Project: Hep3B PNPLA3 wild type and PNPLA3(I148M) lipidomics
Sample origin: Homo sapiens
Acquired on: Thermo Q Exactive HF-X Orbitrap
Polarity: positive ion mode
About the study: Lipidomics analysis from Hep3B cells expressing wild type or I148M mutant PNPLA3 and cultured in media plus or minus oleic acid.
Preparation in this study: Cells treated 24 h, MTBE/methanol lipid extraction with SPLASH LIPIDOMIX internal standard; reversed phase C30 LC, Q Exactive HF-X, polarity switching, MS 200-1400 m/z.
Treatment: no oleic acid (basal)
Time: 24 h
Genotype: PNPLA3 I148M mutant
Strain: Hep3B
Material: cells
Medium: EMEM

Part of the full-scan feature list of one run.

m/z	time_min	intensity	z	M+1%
774.5040	8.50	6.8e5	-	-
850.2510	8.54	9.5e5	1	78
717.5540	8.60	2.2e6	1	42
429.3726	8.60	1.4e6	-	-
430.3795	8.60	1.4e6	1	32
469.3651	8.60	9.2e5	1	47
448.3906	8.60	7.9e5	1	33
271.1515	8.60	7.5e5	-	-
710.4755	8.62	1.7e6	1	36
679.5748	8.62	1.4e6	1	50
888.5748	8.70	5.3e5	1	54
828.5536	8.71	2.1e6	1	58
638.6275	8.74	6.4e5	-	-
668.4649	8.74	5.3e5	1	40
313.2734	8.75	3.6e6	1	20
795.5164	8.75	2.1e6	1	44
639.5821	8.75	1.4e6	-	-
817.4983	8.75	1.2e6	1	46
498.4511	8.77	1.0e6	1	28
520.4336	8.77	7.7e5	1	38
657.5926	8.79	5.5e6	1	50
1022.6620	8.79	1.1e6	1	61
352.2455	8.79	6.1e5	-	-
874.5435	8.80	3.1e6	1	48
566.4541	8.80	1.7e6	1	35
674.6195	8.80	9.2e5	-	-
640.5855	8.80	7.1e5	-	-
879.4984	8.80	5.3e5	1	38
597.4875	8.81	2.6e6	1	41
857.5168	8.81	1.1e6	1	47
854.5690	8.86	2.2e6	1	53
824.5790	8.88	8.3e5	-	-
637.6240	8.90	1.3e6	-	-
843.5140	8.92	5.0e6	1	49
900.5588	8.92	3.0e6	1	52
803.5213	8.92	1.9e6	-	-
800.5197	8.92	1.9e6	1	52
712.5273	8.92	8.9e5	1	35
883.5328	8.92	8.5e5	1	71
649.5194	8.92	5.3e5	1	40
697.5251	8.93	5.1e6	1	40
702.5064	8.93	4.8e6	1	42
878.5692	8.93	2.3e6	1	55
623.5027	8.93	2.0e6	1	51
722.5327	8.93	1.8e6	-	-
750.5635	8.93	1.5e6	1	42
865.4959	8.93	9.9e5	1	54
859.4816	8.93	8.4e5	1	51
914.5910	8.93	5.4e5	1	48
782.4965	8.98	1.7e6	1	51
736.5490	9.00	4.8e5	1	46
772.5483	9.07	1.1e6	1	40
639.5823	9.07	1.0e6	1	44
311.2578	9.07	8.7e5	1	19
674.6197	9.07	6.1e5	-	-
725.6070	9.07	5.2e5	-	-
679.5762	9.09	1.1e6	1	49
764.5454	9.09	1.0e6	1	47
657.5925	9.12	4.3e6	1	49
888.5590	9.12	7.9e5	1	43
611.5035	9.12	6.2e5	1	44
808.5131	9.14	5.7e5	1	54
814.5591	9.15	7.1e5	-	-
690.5060	9.17	2.2e6	-	-
637.6243	9.17	1.0e6	1	46
365.3049	9.17	5.9e5	-	-
864.5745	9.18	1.3e6	1	65
678.5757	9.18	7.8e5	-	-
684.6115	9.20	1.2e6	-	-
531.4075	9.20	7.0e5	1	27
716.4636	9.21	1.2e6	1	40
739.5142	9.21	8.6e5	-	-
801.5946	9.21	6.8e5	1	59
679.5678	9.21	5.8e5	-	-
696.1568	9.21	5.4e5	-	-
707.0234	9.21	5.1e5	-	-
691.5098	9.23	8.4e5	1	30
740.5207	9.23	8.1e5	1	34
214.3841	9.23	5.8e5	-	-
800.5790	9.24	1.2e6	-	-
683.6085	9.26	2.1e6	-	-
750.5633	9.26	1.9e6	1	43
856.5747	9.27	1.8e6	1	29
824.5802	9.27	1.3e6	-	-
659.5130	9.29	1.0e6	1	24
827.5375	9.30	1.1e6	-	-
634.4798	9.30	7.4e5	-	-
841.5781	9.32	6.3e5	-	-
1010.6623	9.33	9.6e5	1	69
825.5831	9.33	5.0e5	-	-
663.6395	9.38	5.6e5	-	-
826.5349	9.39	2.0e6	-	-
699.0885	9.39	7.6e5	-	-
710.0197	9.39	7.3e5	-	-
883.5326	9.41	3.6e6	1	58
905.5150	9.41	1.9e6	1	50
784.4870	9.41	8.5e5	1	44
621.4873	9.41	7.5e5	1	48
812.5229	9.42	1.5e6	1	47
790.5567	9.42	1.3e6	1	41
742.4782	9.42	1.3e6	1	44
874.5568	9.42	1.1e6	1	49
337.2734	9.42	1.1e6	1	21
724.4917	9.42	8.8e5	1	65
773.5325	9.42	4.9e5	-	-
816.5742	9.45	5.2e5	1	57
765.5189	9.45	5.0e5	-	-
727.5075	9.47	4.8e6	-	-
880.5848	9.47	2.1e6	1	50
931.5291	9.47	7.8e5	1	45
776.5196	9.48	5.5e6	1	47
649.5186	9.48	2.9e6	1	46
662.4753	9.48	1.7e6	1	45
909.5478	9.48	1.4e6	1	60
926.5748	9.50	4.6e6	1	52
792.4910	9.50	6.4e5	1	52
704.6197	9.51	4.8e5	-	-
385.2735	9.54	6.6e5	-	-
214.3815	9.56	6.0e5	-	-
750.5066	9.57	3.8e6	1	54
566.4179	9.59	4.5e6	1	31
677.5589	9.59	2.6e6	1	41
608.4645	9.59	2.1e6	-	-
748.5507	9.59	1.5e6	1	51
830.4947	9.59	8.8e5	1	66
734.4727	9.59	5.0e5	-	-
888.5596	9.62	6.0e5	1	47
609.4667	9.63	7.5e5	-	-
730.5979	9.65	1.1e6	1	45
801.5974	9.65	8.5e5	1	53
780.6191	9.65	8.4e5	-	-
752.5753	9.65	7.0e5	1	55
688.4911	9.66	4.2e6	1	37
852.5551	9.66	2.1e6	1	51
780.6380	9.66	8.5e5	-	-
820.5094	9.66	6.8e5	-	-
734.5696	9.66	6.1e5	-	-
784.5666	9.66	5.6e5	-	-
834.5275	9.68	6.6e6	1	55
768.4934	9.68	1.3e6	1	60
774.5701	9.68	1.2e6	-	-
833.5754	9.68	7.8e5	-	-
924.2693	9.68	7.3e5	1	74
571.4610	9.68	6.4e5	-	-
736.5473	9.69	6.5e5	1	58
730.4768	9.71	9.2e5	-	-
736.3443	9.71	8.7e5	-	-
774.2170	9.71	5.8e5	-	-
786.9674	9.71	5.6e5	-	-
742.5377	9.72	3.3e6	1	51
1040.6728	9.72	1.9e6	1	55
708.5538	9.72	8.6e5	-	-
724.7997	9.72	7.8e5	-	-
735.5722	9.72	5.1e5	-	-
881.5148	9.74	5.8e6	1	46
903.4985	9.74	7.2e5	1	53
1719.0639	9.74	6.8e5	-	-
775.5750	9.74	6.4e5	-	-
1249.7382	9.75	3.2e6	1	60
798.5633	9.75	1.8e6	1	48
1735.0873	9.75	1.6e6	1	109
766.5949	9.75	1.3e6	-	-
1597.0321	9.75	1.1e6	1	83
897.4824	9.75	1.1e6	1	57
760.4876	9.75	1.1e6	1	43
313.2734	9.75	9.5e5	-	-
1589.0631	9.75	8.5e5	1	71
1227.7572	9.77	6.7e6	1	65
750.5638	9.77	4.2e6	1	49
716.5211	9.77	3.4e6	1	48
1244.7837	9.77	3.2e6	1	61
788.5220	9.77	2.8e6	1	42
597.4878	9.77	2.1e6	1	42
523.4721	9.77	6.2e5	-	-
325.2735	9.77	5.4e5	-	-
694.8817	9.77	5.0e5	-	-
721.5860	9.78	1.4e6	1	51
1761.1001	9.78	1.2e6	1	92
1623.0486	9.78	8.7e5	1	82
711.5406	9.80	5.9e6	1	40
339.2891	9.80	2.2e6	1	26
826.5939	9.80	1.2e6	-	-
816.5738	9.80	6.8e5	-	-
690.5054	9.80	4.8e5	-	-
905.5831	9.81	2.1e6	-	-
840.5736	9.81	1.7e6	1	43
387.2891	9.81	7.4e5	-	-
1787.1169	9.83	9.7e5	1	146
823.5471	9.83	5.2e5	-	-
689.5012	9.84	1.1e6	-	-
282.2789	9.84	5.5e5	-	-
907.5303	9.86	5.6e6	1	49
923.4966	9.86	1.1e6	1	52
767.5986	9.86	7.6e5	-	-
838.5572	9.86	5.6e5	-	-
776.5776	9.87	8.8e5	1	60
1771.0918	9.87	5.4e5	-	-
906.5922	9.87	4.8e5	-	-
929.5118	9.89	8.3e5	1	53
756.6343	9.90	7.7e5	-	-
575.5033	9.93	2.7e6	1	41
928.5915	9.93	1.3e6	1	60
651.5340	9.93	9.2e5	-	-
794.5084	9.93	8.3e5	-	-
814.5356	9.95	1.2e6	1	74
806.4957	9.95	1.0e6	1	54
756.4751	9.95	8.6e5	1	59
800.5880	9.95	8.3e5	-	-
549.4874	9.96	5.5e6	1	35
720.4951	9.96	1.0e6	-	-
721.5016	9.98	9.4e5	-	-
756.4880	9.98	8.8e5	-	-
719.5704	9.99	3.2e6	1	38
573.4878	9.99	6.9e5	-	-
271.1514	9.99	4.8e5	-	-
722.5326	10.01	1.4e6	-	-
724.6027	10.01	9.5e5	1	29
601.5182	10.04	1.7e6	1	42
750.5075	10.05	4.8e6	1	41
722.5697	10.05	1.3e6	-	-
832.5106	10.05	6.2e5	-	-
1472.0673	10.07	9.1e5	1	57
686.5572	10.07	6.1e5	-	-
884.6089	10.07	5.9e5	-	-
1484.0675	10.07	5.0e5	-	-
715.5741	10.08	3.8e6	1	46
803.0368	10.08	1.5e6	-	-
870.5226	10.08	1.2e6	1	62
786.5607	10.08	8.9e5	-	-
818.5088	10.10	4.7e6	1	47
824.5915	10.10	3.6e6	1	42
1582.0829	10.10	1.8e6	1	96
938.5107	10.10	7.6e5	-	-
774.2129	10.11	3.7e6	-	-
786.9728	10.11	3.4e6	-	-
214.3835	10.11	1.8e6	-	-
775.2036	10.11	1.6e6	-	-
787.9872	10.11	1.6e6	-	-
1192.8090	10.11	1.3e6	2	79
799.5287	10.11	1.3e6	-	-
1181.8171	10.11	1.2e6	-	-
1510.0827	10.11	9.6e5	1	104
1542.0569	10.11	6.7e5	-	-
822.5231	10.11	5.7e5	-	-
791.5435	10.13	1.9e6	2	81
1536.0985	10.13	1.4e6	1	77
833.5182	10.13	5.8e5	-	-
790.5891	10.13	5.2e5	-	-
882.5995	10.14	3.0e6	1	75
780.6626	10.14	2.3e6	1	46
780.4203	10.14	1.4e6	-	-
409.7537	10.14	1.3e6	2	51
1804.2237	10.14	9.5e5	1	111
1540.0535	10.14	8.4e5	-	-
1041.7026	10.16	5.7e6	1	54
780.6193	10.16	4.6e6	1	57
520.5082	10.16	2.6e6	1	42
1006.6683	10.16	2.3e6	1	66
780.1469	10.16	1.3e6	1	42
1046.6579	10.17	4.0e6	1	61
836.5451	10.17	1.5e6	1	69
1498.0848	10.17	1.2e6	1	114
864.5075	10.17	8.4e5	-	-
724.6026	10.17	6.0e5	-	-
1586.1146	10.19	2.4e6	1	110
1541.0487	10.19	7.6e5	-	-
201.6386	10.19	6.0e5	-	-
776.5215	10.20	6.8e6	1	58
637.5194	10.20	1.3e6	-	-
780.9709	10.20	8.4e5	-	-
716.5513	10.20	6.0e5	-	-
914.5740	10.22	1.8e6	1	55
816.0448	10.22	7.3e5	-	-
813.3051	10.22	6.8e5	-	-
524.5036	10.22	6.8e5	-	-
799.9152	10.22	6.5e5	-	-
1589.1266	10.22	4.8e5	-	-
810.5785	10.23	1.2e6	-	-
850.6034	10.23	9.9e5	-	-
890.5760	10.23	7.4e5	-	-
613.5193	10.23	6.5e5	-	-
786.5295	10.25	2.9e6	1	40
806.4808	10.25	1.8e6	1	55
844.5261	10.25	1.5e6	1	72
806.4979	10.25	1.4e6	-	-
201.6433	10.25	5.4e5	-	-
570.5465	10.26	4.5e6	1	45
1518.0506	10.26	4.3e6	1	97
847.6021	10.26	4.1e6	1	49
760.4857	10.26	3.4e6	1	41
1476.0049	10.26	3.3e6	1	77
385.2732	10.26	2.9e6	1	27
665.5314	10.26	6.7e5	-	-
689.5264	10.26	6.2e5	-	-
840.5753	10.28	5.2e6	1	59
1544.0678	10.28	3.4e6	1	97
341.3048	10.28	2.5e6	1	37
823.5488	10.28	1.6e6	1	55
1494.0519	10.28	1.5e6	-	-
1468.0397	10.28	7.8e5	1	122
1568.0685	10.28	6.0e5	-	-
1524.1005	10.28	5.8e5	-	-
1502.0202	10.29	2.4e6	1	100
676.4905	10.29	1.2e6	-	-
1456.0376	10.29	1.0e6	-	-
750.5347	10.29	1.0e6	-	-
367.3203	10.29	8.2e5	-	-
1513.0427	10.29	6.2e5	1	104
866.5900	10.31	2.0e6	1	50
1522.0749	10.31	8.3e5	-	-
1495.0557	10.32	1.1e6	1	66
1482.0520	10.32	9.4e5	-	-
718.6106	10.32	7.5e5	-	-
728.6742	10.32	6.2e5	-	-
774.5673	10.32	5.1e5	-	-
717.6124	10.32	5.0e5	-	-
766.5597	10.33	4.6e6	1	44
708.6097	10.33	2.0e6	-	-
664.5265	10.33	1.7e6	-	-
1570.0825	10.33	1.3e6	1	111
313.2733	10.35	5.9e6	1	20
861.5472	10.35	3.6e6	1	53
749.5304	10.35	3.3e6	-	-
1528.0372	10.35	3.0e6	1	112
1625.0609	10.35	9.9e5	1	84
699.6033	10.35	9.7e5	-	-
883.5301	10.35	8.3e5	-	-
770.7368	10.35	7.8e5	-	-
758.3829	10.35	7.5e5	-	-
1532.0682	10.35	7.2e5	1	104
703.5448	10.35	6.8e5	-	-
762.6708	10.35	6.3e5	-	-
786.5014	10.37	4.6e6	1	55
696.4958	10.37	1.4e6	1	43
1521.0677	10.37	1.3e6	-	-
748.5479	10.37	1.2e6	-	-
1547.0819	10.37	1.1e6	1	64
771.5630	10.37	1.1e6	-	-
1483.0569	10.37	1.0e6	1	59
771.5176	10.37	7.8e5	-	-
468.3890	10.37	7.2e5	-	-
719.5027	10.37	5.9e5	-	-
527.4335	10.37	5.0e5	-	-
795.5107	10.37	4.9e5	-	-
802.4717	10.38	8.9e5	-	-
808.4849	10.38	6.2e5	-	-
855.5705	10.38	5.2e5	-	-
730.6607	10.39	2.0e6	-	-
1649.0628	10.39	1.1e6	1	110
1540.0634	10.39	7.1e5	1	68
723.5733	10.39	6.6e5	-	-
689.4937	10.39	5.7e5	-	-
822.5270	10.41	3.6e6	1	63
492.4770	10.41	2.4e6	1	39
721.5477	10.41	2.2e6	-	-
907.5309	10.41	1.4e6	1	58
826.6024	10.41	7.0e5	1	60
683.6562	10.41	5.8e5	-	-
849.5489	10.41	5.3e5	-	-
885.5482	10.42	6.5e6	1	60
627.5339	10.42	5.6e6	-	-
707.6053	10.42	3.4e6	-	-
1050.6938	10.42	7.3e5	-	-
786.5974	10.42	6.6e5	-	-
726.5063	10.44	5.5e6	1	47
510.4879	10.44	2.0e6	1	33
532.4699	10.44	1.7e6	1	30
734.5331	10.44	1.4e6	-	-
727.6700	10.44	9.7e5	-	-
743.6766	10.44	7.8e5	-	-
884.6069	10.44	7.3e5	-	-
731.6657	10.44	5.7e5	-	-
799.5323	10.44	5.1e5	-	-
714.5062	10.45	6.7e6	1	40
729.6608	10.45	5.0e6	-	-
702.5065	10.45	3.0e6	-	-
928.5912	10.45	1.3e6	1	61
909.5437	10.45	9.9e5	1	49
589.5191	10.45	8.3e5	-	-
384.3255	10.45	7.6e5	-	-
738.5434	10.45	5.7e5	-	-
386.3411	10.45	5.6e5	-	-
246.1012	10.45	5.6e5	-	-
652.5383	10.45	5.4e5	-	-
709.6116	10.45	5.1e5	-	-
775.5476	10.47	6.2e6	1	43
628.5377	10.47	2.6e6	1	29
862.6255	10.47	1.5e6	1	66
647.6453	10.47	7.4e5	1	64
724.6047	10.47	6.4e5	-	-
1051.6966	10.47	6.0e5	-	-
313.3209	10.47	5.9e5	-	-
755.5573	10.48	3.7e6	-	-
274.2737	10.48	1.9e6	-	-
735.5718	10.48	6.7e5	-	-
709.6910	10.48	6.7e5	-	-
772.5469	10.48	6.3e5	1	70
735.5361	10.48	6.1e5	-	-
800.5905	10.48	6.1e5	-	-
854.5664	10.48	6.0e5	-	-
